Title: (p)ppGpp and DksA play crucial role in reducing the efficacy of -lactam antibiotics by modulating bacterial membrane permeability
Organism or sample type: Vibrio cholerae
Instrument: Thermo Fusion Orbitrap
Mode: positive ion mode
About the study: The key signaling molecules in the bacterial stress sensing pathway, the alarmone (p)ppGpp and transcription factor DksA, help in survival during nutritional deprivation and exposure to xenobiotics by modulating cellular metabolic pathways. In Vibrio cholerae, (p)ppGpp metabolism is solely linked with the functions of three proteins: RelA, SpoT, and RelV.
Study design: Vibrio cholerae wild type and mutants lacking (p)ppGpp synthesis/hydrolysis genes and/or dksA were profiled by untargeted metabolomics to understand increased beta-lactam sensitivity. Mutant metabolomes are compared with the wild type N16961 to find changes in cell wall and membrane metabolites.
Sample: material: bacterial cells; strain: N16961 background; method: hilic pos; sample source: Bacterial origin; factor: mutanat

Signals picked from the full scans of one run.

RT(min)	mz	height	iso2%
18.15	86.0602	5.6e3	-
18.15	157.0860	4.3e3	-
18.18	298.2207	5.0e3	-
18.18	235.1905	4.9e3	-
18.18	223.1693	4.8e3	-
18.18	256.1908	4.8e3	-
18.18	326.8516	4.8e3	-
18.24	94.9297	4.0e4	-
18.24	153.1274	1.6e4	-
18.24	221.1536	7.2e3	-
18.24	466.1488	6.5e3	-
18.24	183.1016	6.4e3	-
18.24	113.0598	5.0e3	-
18.24	388.7202	4.5e3	-
18.24	248.7814	4.4e3	-
18.24	128.1071	4.2e3	-
18.27	215.1642	6.9e3	-
18.27	144.0656	5.0e3	-
18.27	572.6772	4.8e3	-
18.27	87.0442	4.8e3	-
18.27	243.1955	4.4e3	-
18.27	122.0601	4.4e3	-
18.30	197.1536	6.5e3	-
18.33	255.2319	1.2e4	-
18.33	278.9556	6.0e3	-
18.33	174.1125	4.3e3	-
18.36	127.0754	5.6e3	-
18.36	86.0602	5.5e3	-
18.36	238.1802	5.1e3	-
18.36	274.2459	4.7e3	-
18.36	183.1380	4.1e3	-
18.39	305.2516	1.6e4	-
18.39	304.7480	5.2e3	-
18.42	98.0714	5.0e3	-
18.42	300.2897	4.7e3	-
18.42	123.0846	4.5e3	-
18.42	328.7357	4.4e3	-
18.45	124.0394	2.7e4	-
18.45	71.0857	1.5e4	-
18.45	185.1536	7.6e3	-
18.45	202.0561	6.1e3	-
18.45	187.1329	4.1e3	-
18.48	288.2250	1.1e4	-
18.48	227.2006	6.6e3	-
18.48	90.0551	6.4e3	-
18.48	345.0871	6.0e3	-
18.48	236.1129	4.4e3	-
18.48	408.6262	4.3e3	-
18.51	271.2268	1.2e4	-
18.51	176.0230	1.0e4	-
18.51	133.0860	9.2e3	-
18.51	263.2493	8.6e3	-
18.54	111.1169	1.7e4	-
18.54	151.1118	5.7e3	-
18.54	484.6529	4.4e3	-
18.54	253.1799	4.3e3	-
18.57	371.1014	1.2e4	-
18.57	146.0812	7.9e3	-
18.57	276.2533	6.6e3	-
18.57	217.2163	6.3e3	-
18.57	116.9860	6.0e3	-
18.57	141.0659	4.8e3	-
18.57	380.7071	4.2e3	-
18.60	136.0758	7.1e3	-
18.60	176.0919	4.7e3	-
18.65	158.9965	1.1e4	-
18.65	570.6798	4.3e3	-
18.65	171.1016	4.2e3	-
18.68	226.1591	7.2e3	-
18.68	128.0707	5.8e3	-
18.71	79.0214	2.9e4	-
18.71	270.8850	4.3e3	-
18.74	288.2534	4.5e3	-
18.74	211.1693	4.4e3	-
18.74	351.3300	4.2e3	-
18.77	94.9297	3.7e4	-
18.77	123.0554	3.5e4	-
18.77	234.2428	1.2e4	-
18.77	290.2771	6.4e3	-
18.80	137.1326	2.1e4	-
18.80	143.1067	9.1e3	-
18.80	332.8111	6.1e3	-
18.80	141.0053	4.8e3	-
18.80	173.0921	4.6e3	-
18.83	126.0550	5.5e3	-
18.83	200.1839	4.3e3	-
18.83	283.2632	4.3e3	-
18.83	292.7927	4.3e3	-
18.86	483.0760	1.4e4	-
18.86	152.1282	9.3e3	-
18.86	195.1227	7.9e3	-
18.86	306.2720	4.6e3	-
18.89	158.0965	5.4e3	-
18.89	239.2007	4.7e3	-
18.92	207.1744	6.8e3	-
18.92	155.1067	5.7e3	-
18.95	169.1223	7.2e3	-
18.98	199.2057	1.1e4	-
18.98	263.2491	7.3e3	-
18.98	469.2772	6.5e3	-
